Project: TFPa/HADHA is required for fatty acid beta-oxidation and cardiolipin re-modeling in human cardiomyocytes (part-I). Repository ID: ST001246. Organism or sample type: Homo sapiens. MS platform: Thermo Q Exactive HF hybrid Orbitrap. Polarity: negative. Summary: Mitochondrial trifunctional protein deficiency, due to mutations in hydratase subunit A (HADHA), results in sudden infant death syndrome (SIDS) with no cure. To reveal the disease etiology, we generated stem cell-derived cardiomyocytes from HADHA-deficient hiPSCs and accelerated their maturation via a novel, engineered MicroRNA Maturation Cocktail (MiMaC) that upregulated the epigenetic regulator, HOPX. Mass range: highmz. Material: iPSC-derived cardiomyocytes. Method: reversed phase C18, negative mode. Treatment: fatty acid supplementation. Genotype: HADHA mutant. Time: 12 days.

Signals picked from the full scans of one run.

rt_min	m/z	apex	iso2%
5.93	1572.1346	1.7e5	45
5.93	1592.1786	1.1e5	-
5.93	1655.2702	7.5e4	55
5.93	1279.0762	6.7e4	15
5.93	1629.2508	6.5e4	-
5.93	1606.1718	6.1e4	95
5.93	1493.1147	5.9e4	-
5.93	1561.2116	5.7e4	-
5.93	1617.1944	5.3e4	-
5.93	1374.0839	3.5e4	23
5.93	1602.2893	3.3e4	-
5.93	1620.1592	2.7e4	87
5.93	1293.0925	2.6e4	-
5.93	1708.2460	2.5e4	54
5.93	1473.1191	2.5e4	-
5.93	1423.0962	2.4e4	-
5.93	1450.0535	2.3e4	-
5.93	1413.8838	1.7e5	41
5.93	1431.0951	1.0e5	13
5.93	1327.8460	9.7e4	40
5.93	1461.1695	8.4e4	-
5.93	1576.2752	8.2e4	48
5.93	1594.1325	7.9e4	70
5.93	1499.1192	5.1e4	-
5.93	1399.8660	3.9e4	32
5.93	1642.2506	2.6e4	-
5.94	1632.2070	1.7e5	-
5.94	1387.8667	5.3e4	40
5.94	1445.1223	2.4e4	69
5.95	1565.2177	1.8e5	-
5.95	1658.2294	1.1e5	58
5.95	1645.2271	5.3e4	79
5.95	1636.2008	3.3e4	-
5.95	1598.1369	2.5e4	-
5.95	1497.9041	6.5e4	46
5.95	1592.2270	6.1e4	-
5.95	1551.1385	6.1e4	-
5.95	1684.2500	3.4e4	-
5.95	1637.1790	3.4e4	-
5.95	1557.9302	2.8e4	-
5.95	1653.1800	2.6e4	-
5.96	1650.1880	1.0e5	-
5.97	1591.2333	3.6e4	-
5.97	1664.1852	1.1e5	-
5.97	1354.1234	7.7e4	43
5.97	1597.2021	7.6e4	-
5.97	1550.1383	7.2e4	-
5.97	1265.8451	6.6e4	27
5.97	1378.1239	6.1e4	69
5.97	1652.1901	5.9e4	-
5.97	1587.1925	5.7e4	-
5.97	1492.1546	5.2e4	-
5.97	1602.1749	4.0e4	88
5.97	1667.1936	3.9e4	-
5.98	1471.8896	3.4e4	36
5.98	1676.2038	7.7e4	55
5.98	1690.2192	7.3e4	67
5.98	1616.2201	6.1e4	-
5.98	1565.1691	6.0e4	-
5.99	1617.2467	1.3e5	49
5.99	1528.1587	3.1e4	-
5.99	1561.1983	6.1e4	-
5.99	1526.1513	5.6e4	-
5.99	1699.2592	2.4e4	55
6.00	1567.1878	6.4e4	-
6.00	1680.3383	2.1e4	60
6.01	1517.1668	1.1e5	9
6.01	1725.2718	2.1e4	40
6.01	1642.2397	8.7e4	-
6.01	1552.1667	8.6e4	-
6.01	1396.1349	4.8e4	37
6.01	1422.1509	4.6e4	45
6.01	1628.2047	4.4e4	66
6.01	1739.2881	2.5e4	54
6.02	1666.1874	6.4e4	-
6.03	1553.1861	1.2e5	46
6.03	1623.2269	1.6e5	-
6.03	1521.1088	1.1e5	-
6.03	1716.2369	1.1e5	-
6.03	1702.2195	8.3e4	-
6.03	1718.2395	6.1e4	-
6.03	1534.1194	5.8e4	-
6.03	1704.2251	5.2e4	-
6.03	1577.1539	5.0e4	-
6.03	1415.0935	3.5e4	57
6.03	1442.1112	2.5e4	-
6.03	1508.1065	2.3e4	-
6.04	1407.9768	2.3e4	-
6.05	1510.1189	3.0e4	-
6.06	1639.1593	1.3e5	-
6.06	1717.2382	1.1e5	-
6.06	1703.2232	8.7e4	-
6.06	1502.1548	5.7e4	-
6.06	1529.1845	4.8e4	-
6.06	1586.1054	3.6e4	-
6.06	1487.1250	3.1e4	-
6.06	1719.2338	2.9e4	-
6.06	1381.9569	2.8e4	49
6.06	1556.4018	2.1e4	-
6.06	1617.1626	2.1e4	-
6.06	1668.2575	2.3e4	-
6.06	1484.1070	4.4e4	-
6.06	1705.2203	2.1e4	-
6.07	1607.1969	3.1e4	-
6.07	1561.0953	5.5e4	-
6.07	1411.8675	2.3e4	-
6.08	1625.1450	4.3e4	-
6.08	1352.8499	4.0e4	-
6.08	1641.1735	3.7e4	-
6.08	1742.2578	2.5e4	-
6.09	1638.1633	1.2e5	-
6.09	1686.2614	7.2e4	48
6.09	1572.1364	7.2e4	92
6.09	1576.1489	6.5e4	-
6.09	1624.1450	5.2e4	-
6.09	1351.8457	5.0e4	-
6.09	1560.0909	4.6e4	-
6.09	1606.1950	3.9e4	-
6.09	1728.2384	3.9e4	66
6.09	1578.1638	3.9e4	-
6.09	1672.2546	3.8e4	46
6.09	1562.1069	3.3e4	-
6.09	1743.2598	3.1e4	37
6.09	1631.2492	2.8e4	-
6.09	1710.2668	2.5e4	73
6.09	1353.8540	2.2e4	-
6.09	1627.1678	2.3e4	-
6.09	1546.1197	1.6e5	-
6.09	1588.1453	1.0e5	-
6.09	1277.8450	3.4e4	35
6.09	1603.1752	2.1e4	-
6.10	1510.0737	8.8e4	-
6.10	1470.0895	6.6e4	-
6.10	1210.8052	5.9e4	-
6.10	1434.0901	2.6e4	-
6.10	1447.0945	5.6e4	-
6.11	1537.0997	4.1e4	-
6.11	1670.2668	2.6e4	-
6.11	1366.0802	2.1e4	-
6.11	1535.1821	8.3e4	-
6.11	1615.1716	8.2e4	-
6.11	1446.0911	7.6e4	-
6.11	1471.0917	6.4e4	-
6.11	1211.8116	4.2e4	-
6.11	1448.0962	4.1e4	-
6.11	1633.2076	3.7e4	-
6.11	1599.1549	3.3e4	-
6.11	1659.2333	3.0e4	-
6.11	1442.1028	2.6e4	-
6.11	1551.1776	2.3e4	-
6.11	1601.1608	3.0e4	-
6.12	1460.0673	1.4e5	-
6.12	1516.1663	1.2e5	33
6.12	1592.1943	1.0e5	-
6.12	1518.0845	8.4e4	-
6.12	1334.0978	8.0e4	-
6.12	1614.1682	8.0e4	-
6.12	1480.1263	6.0e4	48
6.12	1529.2045	5.9e4	-
6.12	1632.2073	3.5e4	-
6.12	1239.7810	2.7e4	33
6.12	1658.2317	2.7e4	-
6.12	1570.1039	2.4e4	-
6.12	1671.2710	2.3e4	-
6.12	1870.3267	2.3e4	82
6.12	1563.1172	2.3e4	-
6.12	1371.8729	2.3e4	-
6.12	1463.0794	2.1e4	-
6.12	1494.0870	1.6e5	-
6.12	1486.0824	1.3e5	-
6.12	1616.1851	6.1e4	-
6.12	1598.1711	5.5e4	-
6.12	1536.0919	5.4e4	-
6.12	1622.1681	5.2e4	101
6.12	1360.1151	4.4e4	-
6.12	1648.1845	4.2e4	-
6.12	1292.0870	3.9e4	-
6.12	1478.1071	2.6e4	-
6.12	1479.1816	2.4e4	-
6.12	1586.1346	2.3e4	-
6.12	1642.2009	2.2e4	-
6.13	1544.0950	6.2e4	-
6.13	1552.0984	5.1e4	-
6.13	1612.1556	2.2e4	-
6.14	1542.1817	1.8e5	24
6.14	1550.1932	9.3e4	-
6.15	1505.1063	4.8e4	-
6.15	1604.0991	3.5e4	49
6.15	1565.2349	3.5e4	-
6.15	1480.1005	2.7e4	-
6.15	1560.1887	1.3e5	-
6.15	1468.1143	8.8e4	-
6.15	1589.2416	2.5e4	-
6.16	1563.2267	7.6e4	-
6.16	1504.1093	7.3e4	-
6.16	1596.0866	5.5e4	-
6.16	1462.1137	4.6e4	-
6.16	1529.2026	3.1e4	-
6.16	1362.1228	2.6e4	-
6.16	1539.2155	2.2e4	-
6.17	1555.2196	1.2e5	50
6.17	1460.1072	1.1e5	-
6.17	1280.0869	8.5e4	31
6.17	1495.1367	7.6e4	-
6.17	1576.2050	6.0e4	50
6.17	1316.0882	5.5e4	-
6.17	1513.1977	5.2e4	-
6.17	1469.1194	5.1e4	-
6.17	1499.3498	5.0e4	-
6.17	1602.1046	4.4e4	-
6.17	1311.2845	3.5e4	-
6.17	1499.3066	2.8e4	-
6.17	1580.1011	2.3e4	-
6.17	1479.9828	3.0e4	-
6.18	1505.2112	6.0e4	-
6.18	1581.2265	2.1e4	-
6.18	1486.1183	2.1e4	-
6.18	1527.1968	1.7e5	-
6.18	1294.1027	1.1e5	47
6.18	1461.1073	8.6e4	-
6.18	1302.1086	7.3e4	38
6.18	1399.0925	6.5e4	50
6.18	1570.2070	5.3e4	-
6.18	1589.0950	4.4e4	-
6.18	1386.1302	4.1e4	29
6.18	1498.9001	3.9e4	-
6.18	1463.1277	3.3e4	-
6.18	1348.1158	3.1e4	68
6.18	1421.0532	3.1e4	-
6.18	1490.3381	3.0e4	-
6.18	1448.0770	2.5e4	-
6.19	1536.1189	4.1e4	-
6.19	1679.9751	2.1e4	-
6.20	1535.2072	1.4e5	25
6.20	1391.0907	8.3e4	38
6.20	1595.1117	2.5e4	-
6.21	1585.1969	9.7e4	-
6.21	1400.8508	8.0e4	-
6.22	1562.1225	4.1e4	-
6.22	1568.1576	1.5e5	-
6.22	1538.1131	1.4e5	-
6.22	1588.1316	4.9e4	-
6.22	1340.8660	2.7e4	-
6.22	1405.8469	2.1e4	-
6.23	1463.8610	1.1e5	45
6.23	1593.2013	1.0e5	-
6.23	1417.8542	8.4e4	43
6.23	1477.8745	7.4e4	31
6.23	1561.2134	6.7e4	-
6.23	1543.2210	5.5e4	67
6.23	1449.8472	3.8e4	-
6.23	1563.1209	3.8e4	-
6.23	1350.8193	3.7e4	-
6.23	1502.1336	3.4e4	-
6.23	1544.1297	3.3e4	-
6.23	1401.8555	3.2e4	-
6.23	1307.8558	3.1e4	-
6.23	1314.8513	2.4e4	-
6.23	1575.2439	7.4e4	-
6.23	1403.8375	5.7e4	-
6.23	1423.8246	3.7e4	-
6.23	1554.2231	3.3e4	-
6.23	1362.1294	2.9e4	-
6.23	1628.1157	2.9e4	-
6.23	1394.8427	2.1e4	-
6.24	1437.8452	1.2e5	34
6.24	1600.1661	9.6e4	39
6.24	1313.8484	8.4e4	-
6.24	1451.8595	8.1e4	33
6.24	1377.8240	7.5e4	30
6.24	1583.2467	6.2e4	-
6.24	1565.1278	2.7e4	-
6.24	1615.1499	2.2e4	-
6.24	1572.1332	1.2e5	-
6.24	1391.8387	1.1e5	39
6.24	1552.2145	6.7e4	-
6.24	1561.1710	5.0e4	-
6.24	1622.1537	4.0e4	-
6.24	1590.1257	3.2e4	-
6.24	1634.2127	2.7e4	-
6.24	1632.1011	2.4e4	-
6.24	1427.8151	2.3e4	75
6.24	1660.2403	2.2e4	-
6.25	1331.8163	2.4e4	-
6.25	1601.2602	3.2e4	-
6.25	1562.2265	3.0e4	-
6.26	1584.2505	4.6e4	-
6.26	1569.2173	3.4e4	-
6.27	1594.2196	5.0e4	21
6.27	1361.8675	4.3e4	42
6.27	1211.7490	3.8e4	47
6.27	1510.1493	2.9e4	-
6.27	1563.2387	2.9e4	-
6.27	1568.1956	3.4e4	-
6.27	1585.2588	3.2e4	-
6.27	1701.2225	2.1e4	57
6.29	1590.1017	2.9e4	-
6.29	1586.2412	1.9e5	53
6.29	1609.2667	1.4e5	54
6.29	1557.1353	1.2e5	-
6.29	1573.1369	1.1e5	-
6.29	1602.2250	1.0e5	62
6.29	1370.1321	9.2e4	47
6.29	1596.1286	9.1e4	-
6.29	1618.2241	8.3e4	-
6.29	1537.1630	6.3e4	-
6.29	1638.1060	3.7e4	-
6.29	1614.1050	2.9e4	74
6.29	1571.1231	2.8e4	-
6.30	1216.7856	6.0e4	-
6.30	1624.1896	3.4e4	100
6.30	1606.1607	2.5e4	-
6.30	1662.1411	8.7e4	-
6.30	1664.1403	6.6e4	53
6.30	1620.1372	3.0e4	-
6.30	1512.1349	2.9e4	-
6.30	1396.1481	4.8e4	47
6.30	1648.1228	3.4e4	-
6.30	1605.2405	2.6e4	-
6.31	1663.1433	8.6e4	-
6.31	1633.2062	3.1e4	-
6.31	1656.1281	7.9e4	-
6.31	1591.2511	3.8e4	-
6.31	1621.1405	3.5e4	-
6.31	1659.1187	2.3e4	-
6.32	1570.1207	4.1e4	-
6.32	1538.1533	5.3e4	-
6.32	1503.0832	3.7e4	-
6.32	1558.9217	3.6e4	-
6.32	1577.1647	1.8e5	-
6.32	1425.1132	1.1e5	59
6.32	1644.2413	6.0e4	-
6.32	1558.3956	4.5e4	60
6.32	1277.8928	4.2e4	53
6.32	1391.9823	3.0e4	78
6.32	1302.9217	2.5e4	55
6.33	1497.1543	3.4e4	-
6.33	1584.1621	1.6e5	-
6.33	1658.1237	4.4e4	-
6.33	1539.1917	4.3e4	-
6.33	1557.9171	3.7e4	-
6.33	1453.0596	3.5e4	-
6.33	1631.1088	3.1e4	-
6.34	1422.1665	5.8e4	56
6.35	1586.1744	4.0e4	-
6.35	1636.1192	3.0e4	-
6.35	1630.1081	3.3e4	-
6.35	1766.2987	3.0e4	59
6.35	1294.8724	2.4e4	-
6.35	1568.1281	4.6e4	-
6.35	1399.0941	2.9e4	-
6.36	1608.1888	9.0e4	-
6.36	1346.1338	7.5e4	34
6.36	1528.1079	5.1e4	-
6.36	1741.2869	4.4e4	28
6.36	1519.1926	3.8e4	-
6.37	1592.2022	1.2e5	-
6.37	1400.1012	2.7e4	-
6.37	1593.2056	1.2e5	30
6.37	1916.3747	6.9e4	-
6.37	1610.2009	6.4e4	41
6.37	1646.2660	4.8e4	-
6.37	1740.2825	4.6e4	-
6.37	1700.2199	3.9e4	-
6.37	1320.1183	3.9e4	-
6.37	1518.1907	3.5e4	-
6.37	1968.3329	3.3e4	-
6.37	1994.3578	3.1e4	-
6.38	1714.2648	2.6e4	56
6.38	1860.3234	9.6e4	-
6.38	1940.4066	5.8e4	71
6.38	1647.2733	4.1e4	45
6.38	1969.3418	4.0e4	57
6.38	1636.2310	3.7e4	-
6.38	1917.3781	3.2e4	-
6.38	1622.2407	3.0e4	-
6.38	1702.2284	2.8e4	70
6.38	1217.7901	2.8e4	-
6.38	1996.3674	2.6e4	-
6.38	1900.3650	2.5e4	87
6.38	1632.2577	2.4e4	38
6.38	1246.7683	2.1e4	-
6.38	1515.1943	2.1e4	-
6.39	1260.7817	1.3e5	28
6.39	1215.7822	1.1e5	-
6.39	1545.2074	4.8e4	-
6.39	1250.7557	2.2e4	-
6.40	1214.7767	9.7e4	-
6.40	1904.3494	5.6e4	71
6.40	1930.3662	4.0e4	73
6.40	1878.3359	3.7e4	66
6.40	1637.2361	3.3e4	-
6.40	1296.7789	2.1e4	25
6.40	1234.7662	8.7e4	-
6.40	1478.0905	3.3e4	-
6.40	1248.7816	1.3e5	-
6.40	1450.1603	9.7e4	44
6.40	1543.1932	9.4e4	-
6.40	1251.7528	3.0e4	39
6.40	1250.7870	2.9e4	-
